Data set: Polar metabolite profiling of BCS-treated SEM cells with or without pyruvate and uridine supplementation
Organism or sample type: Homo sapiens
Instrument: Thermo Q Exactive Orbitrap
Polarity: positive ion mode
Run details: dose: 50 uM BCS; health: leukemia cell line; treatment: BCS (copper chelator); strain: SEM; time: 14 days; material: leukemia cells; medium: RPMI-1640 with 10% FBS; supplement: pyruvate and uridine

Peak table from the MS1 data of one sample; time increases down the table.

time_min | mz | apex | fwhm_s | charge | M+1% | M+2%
9.56 | 148.107 | 1.9e5 | 7 | - | - | -
9.56 | 130.056 | 1.7e5 | 10 | - | - | -
9.56 | 148.050 | 1.6e5 | 13 | - | - | -
9.56 | 87.091 | 1.3e5 | 201 | - | - | -
9.56 | 479.129 | 1.1e5 | 9 | - | - | -
9.56 | 145.097 | 9.7e4 | 15 | - | - | -
9.56 | 229.198 | 9.4e4 | 37 | - | - | -
9.56 | 135.060 | 9.3e4 | 9 | - | - | -
9.56 | 721.500 | 8.5e4 | 123 | - | - | -
9.56 | 157.170 | 7.7e4 | 42 | - | - | -
9.56 | 235.153 | 7.2e4 | 22 | - | - | -
9.56 | 539.036 | 6.5e4 | 18 | - | - | -
9.56 | 106.086 | 6.5e4 | 56 | - | - | -
9.56 | 100.087 | 5.8e4 | 9 | - | - | -
9.56 | 130.039 | 5.7e4 | 10 | - | - | -
9.56 | 115.075 | 5.4e4 | 10 | - | - | -
9.56 | 235.169 | 5.3e4 | 16 | - | - | -
9.59 | 170.042 | 4.4e5 | 9 | - | - | -
9.59 | 317.081 | 3.9e5 | 10 | - | - | -
9.59 | 85.047 | 3.0e5 | 10 | - | - | -
9.59 | 295.112 | 2.4e5 | 10 | - | - | -
9.59 | 277.102 | 1.5e5 | 9 | - | - | -
9.59 | 167.106 | 1.2e5 | 12 | - | - | -
9.59 | 388.110 | 1.1e5 | 10 | - | - | -
9.59 | 339.063 | 1.1e5 | 9 | - | - | -
9.59 | 333.058 | 1.1e5 | 10 | - | - | -
9.59 | 377.048 | 8.7e4 | 15 | - | - | -
9.59 | 169.086 | 8.6e4 | 54 | - | - | -
9.59 | 363.170 | 8.2e4 | 504 | - | - | -
9.59 | 374.043 | 7.5e4 | 9 | - | - | -
9.59 | 544.173 | 7.4e4 | 15 | - | - | -
9.59 | 300.200 | 6.5e4 | 13 | - | - | -
9.59 | 460.202 | 6.5e4 | 68 | - | - | -
9.61 | 278.086 | 4.9e5 | 10 | 1 | 16 | -
9.61 | 371.040 | 4.0e5 | 13 | - | - | -
9.61 | 153.070 | 2.9e5 | 10 | - | - | -
9.61 | 131.047 | 2.1e5 | 12 | - | - | -
9.61 | 89.054 | 2.1e5 | 12 | - | - | -
9.61 | 107.065 | 1.7e5 | 10 | - | - | -
9.61 | 226.037 | 1.7e5 | 10 | - | - | -
9.61 | 129.138 | 1.6e5 | 22 | - | - | -
9.61 | 384.112 | 1.5e5 | 9 | - | - | -
9.61 | 198.052 | 1.4e5 | 7 | - | - | -
9.61 | 244.165 | 1.3e5 | 24 | - | - | -
9.61 | 260.026 | 1.2e5 | 7 | - | - | -
9.61 | 115.094 | 1.1e5 | 56 | - | - | -
9.61 | 254.018 | 1.1e5 | 6 | - | - | -
9.61 | 218.110 | 1.0e5 | 115 | - | - | -
9.61 | 214.099 | 7.9e4 | 10 | - | - | -
9.61 | 172.096 | 7.7e4 | 15 | - | - | -
9.61 | 243.054 | 7.6e4 | 64 | - | - | -
9.61 | 177.090 | 7.5e4 | 10 | - | - | -
9.61 | 177.054 | 6.2e4 | 16 | - | - | -
9.61 | 158.081 | 6.2e4 | 24 | - | - | -
9.61 | 85.052 | 5.3e4 | 10 | - | - | -
9.61 | 400.252 | 5.3e4 | 6 | - | - | -
9.64 | 537.040 | 3.0e5 | 30 | 1 | 25 | -
9.64 | 242.076 | 2.1e5 | 9 | - | - | -
9.64 | 192.024 | 2.0e5 | 12 | - | - | -
9.64 | 421.333 | 1.5e5 | 256 | - | - | -
9.64 | 219.097 | 1.2e5 | 6 | - | - | -
9.64 | 227.102 | 1.2e5 | 7 | - | - | -
9.64 | 260.076 | 1.1e5 | 18 | - | - | -
9.64 | 333.175 | 1.1e5 | 12 | - | - | -
9.64 | 272.137 | 1.1e5 | 30 | - | - | -
9.64 | 295.210 | 1.0e5 | 48 | - | - | -
9.64 | 434.332 | 9.3e4 | 40 | - | - | -
9.64 | 187.180 | 8.9e4 | 28 | - | - | -
9.64 | 387.137 | 8.9e4 | 9 | - | - | -
9.64 | 328.010 | 6.5e4 | 49 | - | - | -
9.64 | 196.126 | 6.2e4 | 37 | - | - | -
9.64 | 71.085 | 6.0e4 | 28 | - | - | -
9.64 | 274.273 | 5.6e4 | 13 | - | - | -
9.64 | 436.339 | 5.3e4 | 12 | - | - | -
9.64 | 219.174 | 5.3e4 | 9 | - | - | -
9.66 | 146.165 | 5.4e5 | 25 | 1 | 12 | -
9.66 | 185.070 | 4.4e5 | 6 | - | - | -
9.66 | 294.053 | 2.6e5 | 112 | - | - | -
9.66 | 194.084 | 1.3e5 | 36 | - | - | -
9.66 | 610.177 | 1.1e5 | 454 | 1 | 54 | -
9.66 | 322.015 | 1.0e5 | 7 | - | - | -
9.66 | 178.023 | 9.9e4 | 9 | - | - | -
9.66 | 457.302 | 5.8e4 | 9 | - | - | -
9.69 | 340.026 | 4.6e5 | 43 | - | - | -
9.69 | 421.109 | 8.9e4 | 7 | - | - | -
9.69 | 118.122 | 8.0e4 | 24 | - | - | -
9.69 | 114.055 | 6.9e4 | 16 | - | - | -
9.69 | 91.054 | 6.8e4 | 247 | - | - | -
9.69 | 287.220 | 5.6e4 | 13 | - | - | -
9.71 | 538.133 | 2.7e5 | 12 | - | - | -
9.71 | 361.088 | 2.2e5 | 7 | - | - | -
9.71 | 184.096 | 1.7e5 | 15 | - | - | -
9.71 | 80.973 | 9.0e4 | 9 | - | - | -
9.71 | 537.165 | 7.9e4 | 77 | - | - | -
9.71 | 305.144 | 7.2e4 | 6 | - | - | -
9.71 | 446.066 | 6.9e4 | 13 | - | - | -
9.74 | 395.158 | 4.9e5 | 12 | 1 | 19 | -
9.74 | 222.028 | 4.3e5 | 13 | - | - | -
9.74 | 184.059 | 3.7e5 | 16 | - | - | -
9.74 | 516.151 | 2.1e5 | 13 | - | - | -
